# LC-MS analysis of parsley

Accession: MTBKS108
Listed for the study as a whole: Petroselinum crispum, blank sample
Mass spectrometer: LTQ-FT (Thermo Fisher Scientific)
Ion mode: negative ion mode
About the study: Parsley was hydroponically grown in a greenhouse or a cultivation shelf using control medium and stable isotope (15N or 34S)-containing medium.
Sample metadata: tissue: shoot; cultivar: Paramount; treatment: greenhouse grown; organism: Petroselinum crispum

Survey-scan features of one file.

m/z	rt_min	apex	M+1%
539.2349	37.41	3.4e4	25
945.4180	37.41	3.1e4	39
374.1539	37.41	2.6e4	-
523.2037	37.41	2.5e4	23
771.1980	37.41	2.4e4	33
755.3340	37.41	2.0e4	38
677.2299	37.41	1.7e4	-
653.2448	37.44	3.7e4	31
479.2137	37.44	3.0e4	23
391.1614	37.44	2.4e4	-
1013.3146	37.44	2.3e4	49
297.0476	37.44	2.2e4	-
361.1508	37.44	2.0e4	23
525.2193	37.47	6.5e4	36
857.2728	37.47	1.8e4	41
679.2821	37.47	1.7e4	-
613.9154	37.50	1.7e4	-
593.1326	37.53	2.1e4	-
701.3023	37.53	1.7e4	33
526.2101	37.56	2.7e4	-
650.0176	37.56	2.6e4	-
1101.3669	37.56	2.4e4	66
515.1409	37.56	2.2e4	-
613.9062	37.56	2.0e4	-
480.4529	37.56	2.0e4	-
1379.3535	37.60	4.4e4	74
593.1373	37.60	4.3e4	-
665.3233	37.60	2.7e4	31
527.2352	37.60	2.1e4	-
1111.3157	37.60	1.9e4	51
1217.3570	37.60	1.9e4	52
533.1517	37.64	5.5e4	-
759.3082	37.64	3.3e4	37
433.1720	37.64	2.2e4	20
473.1092	37.64	1.9e4	-
1233.3154	37.68	4.4e4	73
526.1934	37.68	3.0e4	-
487.1462	37.68	2.9e4	23
579.2665	37.68	2.7e4	23
649.9995	37.68	2.6e4	-
413.1093	37.68	2.4e4	-
480.4382	37.68	2.1e4	-
389.1820	37.68	1.7e4	-
993.3824	37.71	6.6e4	59
613.8924	37.71	2.3e4	-
947.2455	37.71	2.2e4	46
736.6660	37.71	2.0e4	-
895.3837	37.71	1.9e4	67
690.6278	37.71	1.9e4	-
581.5713	37.71	1.7e4	-
863.3195	37.75	6.3e4	38
755.1828	37.75	2.9e4	33
547.1674	37.75	2.2e4	-
785.2507	37.75	2.1e4	46
605.1725	37.75	2.0e4	-
387.1664	37.79	8.9e4	20
1071.3200	37.79	3.3e4	44
477.1042	37.79	2.4e4	-
857.3091	37.79	2.2e4	41
511.2038	37.79	1.8e4	-
471.1512	37.82	4.7e4	23
609.2039	37.82	4.5e4	24
377.1821	37.82	2.8e4	15
563.1622	37.82	2.2e4	-
650.0229	37.82	1.8e4	-
651.1567	37.82	1.7e4	33
695.1464	37.85	9.0e4	32
540.1660	37.85	8.5e4	22
353.0882	37.85	3.2e4	-
815.2980	37.85	3.2e4	40
951.4071	37.85	3.0e4	63
811.3241	37.85	2.6e4	37
563.1985	37.85	2.5e4	28
483.2088	37.89	3.8e4	24
437.2032	37.89	2.3e4	-
969.4180	37.92	6.1e4	49
711.3082	37.92	4.0e4	36
665.3029	37.92	2.1e4	-
405.1770	37.92	1.8e4	-
887.2093	37.96	3.1e4	38
595.1667	37.96	1.7e4	-
579.2299	37.99	3.7e4	28
897.3967	38.02	2.6e4	45
391.1977	38.02	1.7e4	-
607.2645	38.05	4.2e4	26
433.2083	38.05	3.8e4	20
561.2590	38.05	3.3e4	-
519.1722	38.05	3.2e4	-
755.2404	38.05	2.7e4	34
981.3820	38.05	2.3e4	43
587.1259	38.05	2.3e4	19
725.2146	38.05	2.1e4	33
637.2717	38.05	1.8e4	43
435.1877	38.05	1.7e4	-
833.3083	38.08	3.5e4	-
1027.4598	38.08	3.5e4	45
552.5261	38.08	1.7e4	-
837.3400	38.12	7.7e4	43
799.2100	38.12	3.8e4	36
791.2439	38.12	3.1e4	46
679.2097	38.12	2.8e4	36
526.2157	38.12	2.8e4	-
581.6045	38.12	2.7e4	-
650.0267	38.12	2.6e4	-
593.2091	38.12	2.5e4	36
885.3601	38.12	2.5e4	51
613.9148	38.12	2.1e4	-
736.6968	38.12	2.0e4	-
480.4586	38.12	1.9e4	-
690.6529	38.12	1.9e4	-
1105.0257	38.12	1.7e4	-
835.3243	38.16	4.2e4	47
355.1036	38.16	3.0e4	-
401.1393	38.16	2.9e4	-
889.2977	38.16	2.7e4	57
401.1371	38.16	2.6e4	24
447.1399	38.16	2.0e4	-
695.3133	38.16	1.9e4	-
921.3975	38.16	1.7e4	-
385.1144	38.16	1.7e4	-
907.3450	38.20	6.1e4	45
577.2144	38.20	5.8e4	30
1251.4571	38.20	5.1e4	75
464.1414	38.20	4.3e4	16
875.3551	38.20	2.7e4	36
401.1520	38.20	2.7e4	-
581.5782	38.20	2.4e4	-
649.9955	38.20	2.3e4	-
526.1920	38.20	2.3e4	-
803.2981	38.23	7.1e4	35
437.1224	38.23	5.5e4	23
1159.4100	38.23	4.6e4	-
729.2613	38.23	4.2e4	34
839.2745	38.23	2.4e4	40
485.2242	38.23	2.3e4	-
535.1672	38.23	2.3e4	-
447.1591	38.23	2.0e4	24
856.2096	38.23	2.0e4	37
539.2351	38.23	1.8e4	-
526.1998	38.27	3.7e4	-
447.1437	38.27	3.0e4	-
480.4421	38.27	2.9e4	-
613.8970	38.27	2.7e4	-
690.6308	38.27	2.5e4	-
355.1042	38.27	2.4e4	-
736.6702	38.27	2.3e4	-
1104.9939	38.27	2.0e4	-
839.3184	38.27	1.9e4	58
985.3560	38.30	4.0e4	46
581.5875	38.30	3.9e4	-
883.4170	38.30	3.7e4	50
481.2658	38.30	3.7e4	26
613.2355	38.30	3.6e4	34
907.3090	38.30	3.3e4	52
1158.4072	38.30	2.7e4	-
552.5092	38.30	2.2e4	-
1015.3876	38.30	2.2e4	-
371.1714	38.30	2.1e4	-
579.2666	38.30	1.8e4	-
1231.3725	38.34	5.4e4	66
1215.3979	38.34	5.3e4	60
874.3541	38.34	3.5e4	-
714.2439	38.34	3.1e4	39
1157.3576	38.34	2.4e4	69
480.4493	38.34	2.3e4	-
623.1636	38.34	1.9e4	-
816.3120	38.34	1.7e4	-
763.2488	38.37	5.4e4	35
896.2217	38.37	2.4e4	96
1050.2559	38.40	6.9e4	-
861.3039	38.40	6.1e4	42
335.1351	38.40	4.3e4	-
1391.3019	38.40	4.0e4	75
695.6480	38.40	3.4e4	-
489.1043	38.40	3.2e4	27
581.5967	38.40	3.2e4	-
526.2083	38.40	3.2e4	-
650.0182	38.40	3.2e4	-
613.9060	38.40	2.5e4	-
879.3861	38.40	2.5e4	-
480.4528	38.40	2.1e4	-
690.6424	38.40	2.1e4	-
736.6845	38.40	2.1e4	-
911.3048	38.40	2.0e4	49
1043.2230	38.40	1.9e4	98
552.5183	38.40	1.8e4	-
818.3286	38.43	5.8e4	66
872.3378	38.43	5.2e4	61
1233.3513	38.43	5.2e4	53
1031.2881	38.43	2.2e4	43
1381.2459	38.43	1.9e4	-
845.3471	38.43	1.7e4	-
1213.3828	38.45	8.6e4	64
559.1674	38.45	3.6e4	25
799.3613	38.45	3.2e4	38
794.3280	38.45	2.5e4	50
725.1931	38.45	2.1e4	31
1135.3723	38.48	8.0e4	51
853.3718	38.48	3.3e4	-
825.3222	38.48	3.0e4	37
973.4500	38.48	2.9e4	42
1051.2931	38.48	2.7e4	45
973.3764	38.48	2.4e4	42
563.1412	38.48	2.1e4	35
680.2022	38.48	2.1e4	56
1027.4605	38.48	2.0e4	-
933.3970	38.48	2.0e4	40
887.3759	38.48	1.9e4	45
977.3876	38.51	5.9e4	46
361.0966	38.51	5.9e4	-
923.3772	38.51	5.3e4	47
949.4492	38.51	3.5e4	42
465.1619	38.51	3.2e4	23
1027.3879	38.51	2.4e4	60
1023.4284	38.51	2.3e4	50
1003.4601	38.51	2.3e4	48
775.3604	38.51	2.3e4	36
553.2064	38.51	2.2e4	-
971.4351	38.51	1.8e4	51
625.1777	38.56	8.8e4	25
899.3764	38.56	6.9e4	43
879.3320	38.56	4.3e4	48
925.4502	38.56	2.4e4	-
953.4230	38.56	2.4e4	55
671.1836	38.56	2.3e4	24
661.2353	38.56	2.1e4	38
949.3747	38.56	2.0e4	43
803.2810	38.56	1.9e4	-
1025.4445	38.56	1.8e4	46
899.4129	38.56	1.8e4	52
517.1568	38.59	6.3e4	22
951.2773	38.59	4.3e4	48
375.1663	38.59	4.0e4	-
801.3221	38.59	2.8e4	33
581.6119	38.59	2.7e4	-
875.4133	38.59	2.6e4	63
509.1518	38.63	6.6e4	26
391.1977	38.63	2.5e4	-
607.1887	38.63	2.3e4	26
947.4330	38.63	2.0e4	57
761.2878	38.66	5.9e4	34
835.2512	38.66	3.1e4	41
537.1829	38.66	2.8e4	22
843.2573	38.66	2.5e4	38
611.1445	38.66	2.3e4	-
671.2562	38.66	2.3e4	-
285.0443	38.66	1.9e4	-
687.1966	38.69	6.5e4	36
375.1665	38.69	5.3e4	-
803.2980	38.69	3.1e4	38
817.2777	38.69	2.6e4	29
581.6183	38.69	1.8e4	-
833.3084	38.72	4.5e4	38
501.1620	38.72	2.9e4	23
1185.3162	38.72	2.6e4	48
857.2728	38.72	2.3e4	31
831.2931	38.72	2.2e4	39
827.2613	38.72	2.1e4	33
787.3028	38.76	7.8e4	40
763.2664	38.76	7.7e4	38
655.2613	38.76	6.0e4	27
1087.2613	38.76	5.0e4	-
769.2193	38.76	2.9e4	39
719.2775	38.76	2.3e4	36
707.2775	38.76	1.8e4	30
383.1927	38.79	5.5e4	21
1163.3318	38.79	3.1e4	56
1189.3826	38.79	2.4e4	66
1187.3683	38.83	3.0e4	67
1095.3003	38.83	2.8e4	54
1381.2671	38.83	1.8e4	-
1088.2410	38.86	8.3e4	92
1451.8248	38.86	3.9e4	45
581.5866	38.86	2.5e4	-
613.9152	38.86	2.5e4	-
1233.3751	38.86	2.2e4	58
1011.2087	38.86	2.2e4	40
399.1301	38.86	2.1e4	-
823.1361	38.86	1.8e4	36
1251.7931	38.86	1.7e4	-
683.2197	38.86	1.7e4	-
1159.3380	38.90	7.8e4	56
1263.3644	38.90	5.7e4	73
561.1255	38.90	4.3e4	28
581.6047	38.90	3.3e4	-
650.0275	38.90	3.1e4	-
477.1044	38.90	2.7e4	23
725.1803	38.90	2.5e4	-
480.4580	38.90	2.4e4	-
495.2088	38.90	2.3e4	29
1169.2857	38.90	2.1e4	52
433.1721	38.94	3.3e4	21
389.1821	38.94	3.3e4	-
435.1877	38.94	2.8e4	21
971.3777	38.94	2.7e4	43
557.1881	38.94	2.5e4	33
613.9261	38.94	2.0e4	-
745.2018	38.94	1.9e4	-
480.4681	38.94	1.8e4	-
1145.2665	38.94	1.7e4	-
1165.3839	38.97	7.4e4	50
713.3032	38.97	7.3e4	30
1191.4003	38.97	4.8e4	47
1021.2471	38.97	3.1e4	60
650.0385	38.97	2.4e4	-
470.1608	38.97	2.2e4	-
1421.3134	38.97	2.1e4	68
552.5359	38.97	1.8e4	-
873.3972	39.01	3.6e4	-
526.2208	39.01	2.3e4	-
821.3811	39.01	2.2e4	38
581.2095	39.01	2.2e4	32
899.4130	39.01	2.0e4	-
465.2346	39.04	9.3e4	24
699.2504	39.04	4.9e4	32
1135.3733	39.04	2.9e4	56
419.1022	39.04	2.4e4	-
711.2871	39.04	2.3e4	33
825.3393	39.04	2.2e4	34
619.1882	39.07	4.3e4	-
593.1515	39.07	3.8e4	25
605.2851	39.07	2.6e4	-
683.1467	39.10	5.4e4	-
651.2903	39.10	4.1e4	21
803.3919	39.10	2.6e4	56
827.1881	39.10	2.3e4	38
431.1199	39.10	1.8e4	-
665.1937	39.13	3.6e4	-
385.1144	39.13	2.6e4	22
1239.4351	39.16	2.1e4	66
581.5942	39.16	2.0e4	-
650.0152	39.16	1.9e4	-
526.2053	39.16	1.8e4	-
639.1572	39.20	4.2e4	31
845.2138	39.20	3.5e4	36
684.1502	39.20	2.2e4	18
827.3915	39.20	2.2e4	33
1163.3843	39.20	2.1e4	62
521.1880	39.20	2.1e4	-
463.2188	39.23	8.9e4	23
817.2193	39.23	3.7e4	45
489.1618	39.23	2.9e4	20
1263.4354	39.23	2.5e4	79
565.2504	39.26	9.3e4	25
449.1093	39.26	4.2e4	25
519.2451	39.26	3.4e4	22
361.1508	39.26	2.6e4	-
799.3608	39.26	1.7e4	-
377.1818	39.29	7.6e4	-
503.1775	39.29	4.7e4	27
335.1350	39.29	4.1e4	15
551.1777	39.29	3.9e4	36
517.1566	39.29	3.1e4	32
1127.3243	39.29	3.1e4	56
431.1563	39.29	2.4e4	18
569.2090	39.29	1.8e4	31
523.2037	39.33	7.8e4	20
791.3340	39.33	4.6e4	34
767.3342	39.33	1.9e4	34
563.1621	39.36	3.7e4	21
793.3502	39.36	2.6e4	39
663.2508	39.36	1.9e4	35
777.2240	39.36	1.9e4	33
221.0492	39.39	4.9e4	-
325.1328	39.39	2.5e4	-
847.3603	39.39	2.1e4	43
341.1246	39.39	1.9e4	-
563.2349	39.43	6.2e4	26
715.3181	39.43	5.4e4	40
789.3184	39.43	3.8e4	36
460.1286	39.43	2.3e4	-
845.2712	39.43	2.2e4	40
839.3912	39.46	3.1e4	32
483.2087	39.46	2.0e4	-
895.4179	39.46	2.0e4	52
1097.3149	39.46	1.9e4	50
559.2038	39.46	1.9e4	38
709.3649	39.46	1.9e4	44
1053.2733	39.46	1.7e4	48
673.2716	39.46	1.7e4	32
835.3236	39.50	5.3e4	39
481.2658	39.54	4.8e4	25
591.1934	39.54	3.7e4	30
549.1652	39.54	3.3e4	25
496.1398	39.54	2.9e4	20
355.1038	39.54	2.2e4	20
729.2641	39.57	8.6e4	29
1027.3292	39.57	4.5e4	48
371.0987	39.57	2.4e4	-
305.1068	39.61	7.4e4	14
1023.2616	39.61	6.4e4	47
583.2037	39.61	3.3e4	32
371.1351	39.61	2.0e4	18
713.3024	39.64	4.3e4	31
1001.2608	39.64	1.8e4	64
1391.3012	39.67	7.7e4	64
1203.3625	39.67	5.2e4	62
447.0937	39.67	4.5e4	24
489.1044	39.67	3.0e4	23
1173.3516	39.71	1.9e4	50
